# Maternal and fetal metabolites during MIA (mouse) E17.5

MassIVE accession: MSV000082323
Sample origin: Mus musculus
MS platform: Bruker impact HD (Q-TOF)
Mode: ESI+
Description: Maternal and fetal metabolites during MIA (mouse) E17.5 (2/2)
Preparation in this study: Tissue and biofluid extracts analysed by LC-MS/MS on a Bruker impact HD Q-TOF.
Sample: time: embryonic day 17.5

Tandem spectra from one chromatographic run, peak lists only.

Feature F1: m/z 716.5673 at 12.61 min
mz;Rel. Int.
264.2677;100
698.5574;92
536.5019;56
184.0722;43
699.5592;35
518.4949;27
252.2678;25
265.2704;19
537.5065;15
282.2779;11
519.4954;10
700.5669;8
554.5142;8
506.4923;6
520.5047;6
253.2697;5
538.5101;5
272.2590;4

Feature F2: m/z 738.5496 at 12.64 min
mz;Rel. Int.
738.5487;100
184.0723;54
735.5746;18
597.4860;5
185.0731;4
734.5700;4
736.5793;3
601.5137;2
558.4941;2
598.4929;2
682.4832;2

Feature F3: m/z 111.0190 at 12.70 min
mz;Rel. Int.
88.0025;100
97.0088;84
100.0140;69
79.0015;56
109.0195;30
106.0140;29
101.9459;28
111.0215;28
97.9677;16
97.9939;11

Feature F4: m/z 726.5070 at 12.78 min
mz;Rel. Int.
726.5055;100
184.0721;38
146.9802;19
543.4355;15
667.4352;14
521.4499;10
685.4377;10
522.4589;7
124.9980;7
363.2858;6
668.4232;6
364.2625;5
544.4178;5
686.4338;5
724.5269;5
337.2692;4
722.5651;4
147.9839;3

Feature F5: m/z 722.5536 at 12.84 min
mz;Rel. Int.
722.5533;100
184.0723;98
719.5684;23
720.5615;19
185.0739;7
667.4285;7
124.9967;7
521.4597;6
578.5244;5
146.9822;4
543.4368;4

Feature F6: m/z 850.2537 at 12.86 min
mz;Rel. Int.
355.0710;100
299.0612;49
371.1035;49
807.9956;48
359.0257;45
285.0058;34
669.4832;32
445.1114;29
281.0500;28
793.4786;24
146.9798;23
341.0177;22
373.0993;21
356.0699;20
282.0507;20
223.0605;18
430.0898;18
670.4911;18

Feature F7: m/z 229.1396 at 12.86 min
mz;Rel. Int.
229.1393;100
145.9531;24
189.1110;21
172.0880;10
163.9610;10
142.9913;8
160.0914;8
181.9691;7
170.0900;6
164.9665;6

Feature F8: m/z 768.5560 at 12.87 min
mz;Rel. Int.
627.5330;100
768.5560;70
184.0715;38
628.5337;34
341.3037;25
624.5059;22
629.5443;19
623.4999;15
765.5096;11
766.5657;11
765.5392;10
342.3095;8
630.5507;8
625.5109;8
764.5166;7
330.2694;7
339.2897;6
628.4659;6

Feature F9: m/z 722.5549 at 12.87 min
mz;Rel. Int.
184.0723;100
722.5545;42
720.5587;27
719.5739;18
557.5274;15
539.5205;10
578.5200;10
185.0772;9
538.5217;9
556.5336;8
146.9800;8
284.2952;5
577.5153;4
186.0759;4
540.5378;4
542.4881;3
667.4255;3
361.2756;3

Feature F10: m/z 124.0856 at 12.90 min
mz;Rel. Int.
124.0862;100
116.9643;1
82.9380;1
102.9516;1
107.0628;1

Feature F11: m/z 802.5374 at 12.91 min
mz;Rel. Int.
802.5394;100
184.0728;72
146.9803;66
619.4651;42
623.4976;22
743.4656;20
747.5016;17
620.4705;15
601.5197;14
597.4857;13
283.9991;11
744.4675;10
86.0943;7
624.5010;6
185.0770;5
266.9923;5
798.5781;5
748.4890;5

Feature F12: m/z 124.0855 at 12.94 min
mz;Rel. Int.
124.0851;100
99.9413;3
107.0639;2
115.9636;1

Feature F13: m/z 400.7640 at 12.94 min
mz;Rel. Int.
184.0721;100
389.2619;69
380.2488;61
371.2451;36
372.2462;30
389.7718;25
124.9986;21
380.7470;21
390.7535;20
294.1600;20
381.2496;20
86.0943;16
288.1490;16
169.0134;13
301.6743;11
293.1465;11
250.1072;10
380.4684;10

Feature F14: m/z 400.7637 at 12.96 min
mz;Rel. Int.
184.0714;100
389.2590;75
390.2584;51
389.7564;47
380.2518;43
371.2415;33
371.7419;30
381.2505;18
185.0765;17
380.7484;17
372.2379;15
264.2655;14
381.7521;13
168.0310;12
264.0839;11
293.1475;11
392.2614;10
281.1598;10

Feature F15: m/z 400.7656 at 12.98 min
mz;Rel. Int.
184.0733;100
390.2553;66
389.2517;54
380.7474;37
389.7547;33
371.2463;33
381.2531;26
380.2518;23
390.7575;19
294.1573;16
372.2434;14
222.9699;12
223.0213;11
208.0380;9
381.7729;9
210.0403;9
244.0351;9
387.0149;8

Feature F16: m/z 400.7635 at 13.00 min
mz;Rel. Int.
184.0721;100
389.2534;41
371.2470;32
372.2486;24
389.7520;23
380.2494;20
380.7558;13
390.2569;11
390.7481;10
381.2477;9
264.2657;9
124.9999;8
182.0285;8
252.0866;8
294.1591;8
183.9207;7
185.0418;7
371.7517;7

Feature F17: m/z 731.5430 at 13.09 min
mz;Rel. Int.
184.0723;100
731.5421;12
185.0748;6
124.9993;4

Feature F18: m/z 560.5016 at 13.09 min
mz;Rel. Int.
560.5018;100
203.0920;3
250.9398;2
546.4585;2
542.5193;2
447.2523;2
504.2436;2
555.7981;2
452.4518;1

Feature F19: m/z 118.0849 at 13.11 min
mz;Rel. Int.
118.0848;100
116.9696;14
117.9558;9
117.9750;5

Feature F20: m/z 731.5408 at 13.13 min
mz;Rel. Int.
184.0720;100
731.5397;14
185.0747;5

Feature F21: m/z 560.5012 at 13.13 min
mz;Rel. Int.
560.5020;100
557.5141;4
537.4312;3
421.0925;2
458.2048;2
480.7458;2
557.6044;2
531.1707;2
482.2030;2
558.4860;2
238.2212;1
497.2366;1
542.4816;1

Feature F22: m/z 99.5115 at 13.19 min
mz;Rel. Int.
97.0089;100
98.0007;45
88.0016;30
83.9963;27

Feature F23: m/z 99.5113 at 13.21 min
mz;Rel. Int.
97.0086;100
88.0033;61
78.9973;59
98.0054;24
92.9468;12
76.9294;9

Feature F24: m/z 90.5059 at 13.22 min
mz;Rel. Int.
88.0034;100
90.5070;10
84.9972;10
86.5071;10
89.0018;10

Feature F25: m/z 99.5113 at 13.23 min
mz;Rel. Int.
97.0077;100
88.0022;92
78.9989;42
98.0076;18
83.9991;18
89.0024;12
88.0702;10
96.0090;9
74.9286;8
93.0009;8

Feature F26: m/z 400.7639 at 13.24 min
mz;Rel. Int.
389.2566;100
184.0722;98
390.2550;45
380.2503;37
389.7603;32
371.2476;27
381.2517;24
378.7554;20
372.2461;19
294.1549;16
380.7508;12
387.7577;12
390.7534;12
379.2505;11
391.2560;9
371.7466;8
381.7467;7
264.2660;7

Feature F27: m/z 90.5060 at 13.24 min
mz;Rel. Int.
88.0033;100
78.9985;36
89.0003;11
87.9558;5
87.0042;5
87.9007;4

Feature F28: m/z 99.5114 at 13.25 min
mz;Rel. Int.
88.0030;100
97.0091;98
89.0009;27
78.9983;25
98.0080;23
92.9476;4
90.9934;4
93.0008;4
74.9380;4
96.0119;4
78.0021;3
91.0084;3
79.9928;3

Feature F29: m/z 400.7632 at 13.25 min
mz;Rel. Int.
184.0719;100
389.2565;90
390.2553;39
389.7576;33
380.2532;32
371.2459;25
381.2483;19
371.7468;18
378.7507;17
372.2437;14
380.7536;12
390.7586;10
294.1575;10
387.7595;9
124.9980;9
379.2552;7
372.7441;6
293.1518;6

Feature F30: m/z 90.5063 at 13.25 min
mz;Rel. Int.
88.0031;100
78.9983;40
89.0016;22
83.9981;10
87.0083;4

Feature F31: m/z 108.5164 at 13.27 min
mz;Rel. Int.
98.0129;100
89.0074;15
78.9972;10
90.0046;9
88.0007;8
97.0069;5
89.9482;3

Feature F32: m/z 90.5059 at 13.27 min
mz;Rel. Int.
88.0034;100
78.9982;27
89.0005;18
87.0035;7
83.9965;4

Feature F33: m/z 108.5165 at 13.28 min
mz;Rel. Int.
98.0131;100
97.0136;14
86.9972;10
98.9461;10
99.9471;9
88.0056;8
100.0165;5
96.0070;4

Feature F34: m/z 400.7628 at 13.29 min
mz;Rel. Int.
184.0716;100
389.2563;97
380.2493;41
390.2560;39
389.7566;37
371.2459;34
390.7557;21
381.2497;18
372.2473;18
371.7492;14
380.7543;14
378.7499;13
379.2529;12
372.7499;7
294.1595;7
293.1487;7
387.7565;6
391.2522;6

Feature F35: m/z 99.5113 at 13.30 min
mz;Rel. Int.
97.0089;100
88.0032;87
89.0006;22
78.9969;16
98.0032;15
83.9958;13
87.0018;12
77.9967;5
96.0066;3
97.1243;3
90.0032;3
90.0884;3
90.9455;3

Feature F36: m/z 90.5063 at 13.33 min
mz;Rel. Int.
87.0032;100
88.0034;91
77.9981;22
78.9987;19
89.0003;9
82.9946;4

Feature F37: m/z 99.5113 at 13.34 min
mz;Rel. Int.
97.0086;100
88.0035;74
87.0033;39
98.0038;26
96.0088;24
77.9973;16
78.9985;10
89.0032;8
90.0020;6
93.0005;6
83.9969;5
74.9376;4
84.9957;4
82.9954;3
92.0485;3

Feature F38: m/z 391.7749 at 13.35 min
mz;Rel. Int.
371.2644;100
371.7646;49
380.2705;36
362.2592;29
372.2658;16
264.2658;12
162.9447;11
362.7606;10
184.0730;10
380.7701;8
180.9572;8
198.9670;8
136.9285;7
240.0323;6
192.9558;5
265.2698;4
248.1485;4
228.9772;4

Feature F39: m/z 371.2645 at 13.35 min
mz;Rel. Int.
371.2624;100
362.2585;21
264.2654;18
162.9458;17
198.9681;10
180.9573;8
258.0385;5
362.7626;4
253.1480;4
248.1523;4
118.9233;4
86.0953;3
136.9308;3
365.7865;3
136.0595;3
154.9415;3
276.0536;2
242.8198;2

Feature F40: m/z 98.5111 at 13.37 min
mz;Rel. Int.
87.0043;100
97.0090;75
88.0033;48
96.0077;40
78.9983;16
90.9464;7
82.9971;6
86.0012;5
95.0090;5
86.9295;4
90.0075;3

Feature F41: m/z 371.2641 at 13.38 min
mz;Rel. Int.
371.2655;100
162.9461;13
362.2613;11
264.2645;10
180.9554;8
184.0758;5
362.7577;5
265.2723;5
124.0859;4
198.9649;4
366.8374;4
154.9406;3
310.0040;3
362.4125;3
285.8572;3
86.0946;3
343.1313;3
248.1420;3

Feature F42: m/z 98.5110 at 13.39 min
mz;Rel. Int.
87.0029;100
96.0083;75
97.0079;37
88.0025;31
77.9985;19
89.0027;8
90.9464;4
86.0050;4
77.0013;4
78.9972;3

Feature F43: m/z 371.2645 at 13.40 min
mz;Rel. Int.
371.2629;100
362.2571;24
162.9445;18
264.2707;18
180.9612;17
136.9335;8
198.9708;6
118.9188;5
302.9406;4
184.0678;4
257.1506;3
291.8670;3
80.0584;3
136.0630;3
239.2941;3
351.8798;3
124.0893;3
135.9218;3

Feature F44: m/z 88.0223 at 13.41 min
mz;Rel. Int.
86.0056;100
76.9998;17
78.9846;16
77.9957;12

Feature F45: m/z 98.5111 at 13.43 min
mz;Rel. Int.
87.0027;100
77.9993;44
96.0088;39
88.0036;32
97.0083;21
82.9964;7
95.0077;4
91.9443;4
90.9899;4
79.0173;3
90.9356;3
89.0090;3
74.9360;3

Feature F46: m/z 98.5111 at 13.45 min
mz;Rel. Int.
87.0038;100
96.0081;79
82.9956;15
88.0060;11
97.0087;10
78.9994;9
77.0001;7
86.0064;7
88.9995;6
75.9962;4
91.9987;4

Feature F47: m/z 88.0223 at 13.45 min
mz;Rel. Int.
76.9995;100
86.0057;94
77.9997;56
85.0774;24
88.0189;22

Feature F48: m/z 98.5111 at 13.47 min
mz;Rel. Int.
87.0027;100
96.0087;45
77.9978;16
97.0069;15
88.0029;8
94.0100;6
86.0036;5
77.0005;5
82.9948;5
95.0108;4

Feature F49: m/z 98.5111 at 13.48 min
mz;Rel. Int.
87.0031;100
96.0084;34
86.0057;16
77.9970;11
97.0090;6
88.0049;5
78.9981;4
95.0109;3

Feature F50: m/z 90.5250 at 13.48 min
mz;Rel. Int.
87.0033;100
77.9979;23
88.0034;12
88.0224;6
79.0165;3
82.9948;3

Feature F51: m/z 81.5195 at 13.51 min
mz;Rel. Int.
79.0168;100

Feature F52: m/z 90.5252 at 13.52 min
mz;Rel. Int.
87.0034;100
77.9978;18
88.0044;8
88.0220;5
82.9954;4

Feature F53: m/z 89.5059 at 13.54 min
mz;Rel. Int.
87.0031;100
77.9983;18
86.0058;9

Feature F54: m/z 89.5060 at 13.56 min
mz;Rel. Int.
87.0033;100
77.9978;21
86.0049;7

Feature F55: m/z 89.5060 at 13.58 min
mz;Rel. Int.
87.0034;100
77.9981;16
86.0052;9
82.9959;3

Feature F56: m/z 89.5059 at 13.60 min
mz;Rel. Int.
87.0031;100
77.9979;19
86.0061;7
82.9967;4

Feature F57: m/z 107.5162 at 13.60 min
mz;Rel. Int.
97.9543;100
96.0120;69
86.0081;49
93.0168;44
97.9921;44
82.9836;41

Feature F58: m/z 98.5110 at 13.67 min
mz;Rel. Int.
87.0031;100
96.0087;33
77.9982;22
86.0050;8
97.0058;6
82.9937;4
88.0037;3
95.0098;3
90.9477;3

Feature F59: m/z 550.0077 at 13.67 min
mz;Rel. Int.
526.9922;100
527.4929;25
115.9587;19
538.4995;14
527.9946;13
133.9683;13
525.9940;5
536.9972;5
528.5033;3

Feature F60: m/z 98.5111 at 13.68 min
mz;Rel. Int.
87.0036;100
96.0088;35
77.9985;21
86.0066;9
88.0046;6
82.9970;5
97.0038;5
90.9467;4

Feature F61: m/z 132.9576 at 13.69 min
mz;Rel. Int.
113.9616;100
86.0952;63
132.9539;48
90.9042;27
121.9663;21
98.0001;17
79.9941;16
120.0207;14
113.0156;14
122.0079;13
112.0062;13
122.9694;13
98.0175;11
128.9414;10
95.0875;10
111.9690;10
114.9607;10
86.0803;8

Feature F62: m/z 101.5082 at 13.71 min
mz;Rel. Int.
88.0219;100
79.0173;62
97.0269;18
98.0060;9
90.9466;8
88.9993;8
78.9132;4
86.0239;4
89.9987;3

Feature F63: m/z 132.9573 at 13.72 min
mz;Rel. Int.
132.9562;100
113.9608;73
90.9034;59
86.0918;58
121.9658;51
113.0146;38
108.0159;32
122.9635;32
90.9487;31
123.9675;30
84.0425;26
110.0357;24
88.0134;23
107.0151;22
120.9013;22
128.9710;21
106.0240;19
100.0199;16

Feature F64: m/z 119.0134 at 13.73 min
mz;Rel. Int.
108.0148;100
113.9605;66
107.9930;55
107.0166;47
112.9787;39
90.9018;36
111.9629;30
96.0098;24
97.0084;21
97.9614;20
112.9535;19
116.0186;19
119.0120;13
89.9627;13

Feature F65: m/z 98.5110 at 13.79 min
mz;Rel. Int.
87.0035;100
96.0090;51
77.9979;19
86.0066;7
90.0088;4
97.0088;4
82.9965;3
95.0096;3

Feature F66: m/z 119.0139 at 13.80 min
mz;Rel. Int.
108.0148;100
113.9643;20
117.0413;19
117.0116;12
96.0109;11
97.0061;11
74.9504;11
80.9905;9
108.9097;9
99.0093;9
119.0124;9
77.9946;9
85.9465;8
112.9776;8
101.9409;6
97.8940;6
115.9616;6
100.9425;5

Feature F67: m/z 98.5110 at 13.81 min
mz;Rel. Int.
87.0032;100
96.0081;37
77.9970;17
90.9458;4
97.0100;4
95.0096;3

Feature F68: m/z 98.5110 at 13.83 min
mz;Rel. Int.
87.0032;100
96.0084;69
77.9987;36
86.0047;7
82.9961;7
97.0062;5
90.9457;4

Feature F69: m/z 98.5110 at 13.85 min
mz;Rel. Int.
87.0031;100
96.0080;60
77.9992;27
86.0052;13
82.9949;4
90.9465;4

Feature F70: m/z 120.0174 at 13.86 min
mz;Rel. Int.
108.0147;100
113.9622;48
112.9776;36
111.9676;25
109.0101;25
97.9526;21
99.0081;20
117.0152;15
118.0133;14
87.0028;12
114.9706;12
113.9417;10
96.0086;8
113.1547;4

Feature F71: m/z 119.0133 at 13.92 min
mz;Rel. Int.
108.0138;100
113.9608;28
76.9321;28
111.9736;19
119.0127;19
117.0109;17
85.0068;16
112.9532;16
89.9621;13

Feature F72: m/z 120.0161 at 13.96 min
mz;Rel. Int.
108.0147;100
113.9630;48
111.9684;38
99.0092;37
96.0056;22
112.9779;16
97.0145;14
114.9891;11
89.9600;11
118.0493;11
97.9450;10
117.0449;10
117.0967;10
114.9788;9
117.0062;9
100.9455;8
107.9463;8
109.0076;8

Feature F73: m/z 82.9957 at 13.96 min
mz;Rel. Int.
77.9984;100
82.9956;38

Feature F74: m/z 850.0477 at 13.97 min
mz;Rel. Int.
807.9979;100
850.0491;31
809.0034;13
675.9799;10
807.8993;8
655.9673;7
810.0032;6
635.9640;5
543.9672;5
523.9621;4
136.0342;4
777.8300;4
741.7628;4
659.9928;4
770.5120;4
790.9848;3
575.7365;3
585.7244;3
